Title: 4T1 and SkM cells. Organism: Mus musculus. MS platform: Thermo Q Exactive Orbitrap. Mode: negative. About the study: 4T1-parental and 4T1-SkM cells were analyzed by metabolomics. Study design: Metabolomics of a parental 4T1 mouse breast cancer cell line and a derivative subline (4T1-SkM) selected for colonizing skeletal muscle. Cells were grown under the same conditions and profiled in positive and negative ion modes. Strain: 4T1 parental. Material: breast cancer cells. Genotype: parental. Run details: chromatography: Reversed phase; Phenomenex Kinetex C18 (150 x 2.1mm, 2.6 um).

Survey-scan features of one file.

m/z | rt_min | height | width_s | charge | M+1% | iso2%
142.948 | 1.15 | 8.9e3 | 13 | - | - | -
137.046 | 1.15 | 7.4e3 | 35 | - | - | -
158.892 | 1.15 | 6.7e3 | 16 | - | - | -
96.027 | 1.15 | 4.0e3 | 4 | - | - | -
87.044 | 1.16 | 4.1e4 | 50 | - | - | -
159.893 | 1.16 | 1.2e4 | 30 | - | - | -
161.893 | 1.16 | 7.1e3 | 24 | - | - | -
241.217 | 1.16 | 5.8e3 | 13 | - | - | -
208.921 | 1.16 | 5.5e3 | 17 | - | - | -
188.980 | 1.16 | 4.5e3 | 34 | - | - | -
167.045 | 1.16 | 4.5e3 | 11 | - | - | -
94.003 | 1.16 | 4.4e3 | 36 | - | - | -
136.891 | 1.17 | 8.6e4 | 38 | - | - | -
152.977 | 1.17 | 3.5e4 | 38 | - | - | -
135.894 | 1.17 | 3.5e4 | 38 | - | - | -
132.945 | 1.17 | 3.3e4 | 6 | - | - | -
162.892 | 1.17 | 1.7e4 | 30 | - | - | -
166.061 | 1.17 | 1.6e4 | 50 | - | - | -
132.899 | 1.17 | 1.4e4 | 36 | - | - | -
156.894 | 1.17 | 1.0e4 | 34 | - | - | -
160.976 | 1.17 | 5.0e3 | 38 | - | - | -
268.942 | 1.17 | 4.2e3 | 5 | - | - | -
174.946 | 1.18 | 2.6e4 | 41 | - | - | -
118.925 | 1.18 | 1.4e4 | 14 | - | - | -
160.892 | 1.18 | 1.3e4 | 32 | - | - | -
218.950 | 1.18 | 1.2e4 | 13 | - | - | -
505.988 | 1.18 | 8.4e3 | 36 | - | - | -
236.887 | 1.18 | 8.3e3 | 32 | - | - | -
150.888 | 1.18 | 7.7e3 | 14 | - | - | -
232.921 | 1.18 | 5.7e3 | 37 | - | - | -
188.022 | 1.18 | 4.8e3 | 32 | - | - | -
302.963 | 1.18 | 4.8e3 | 4 | - | - | -
280.898 | 1.18 | 4.0e3 | 6 | - | - | -
221.085 | 1.18 | 2.9e3 | 5 | - | - | -
79.029 | 1.19 | 6.5e3 | 24 | - | - | -
264.952 | 1.19 | 5.8e3 | 8 | - | - | -
181.072 | 1.19 | 3.4e3 | 3 | - | - | -
209.045 | 1.20 | 5.6e4 | 2 | - | - | -
125.977 | 1.20 | 3.5e3 | 7 | - | - | -
196.894 | 1.21 | 1.8e4 | 41 | - | - | -
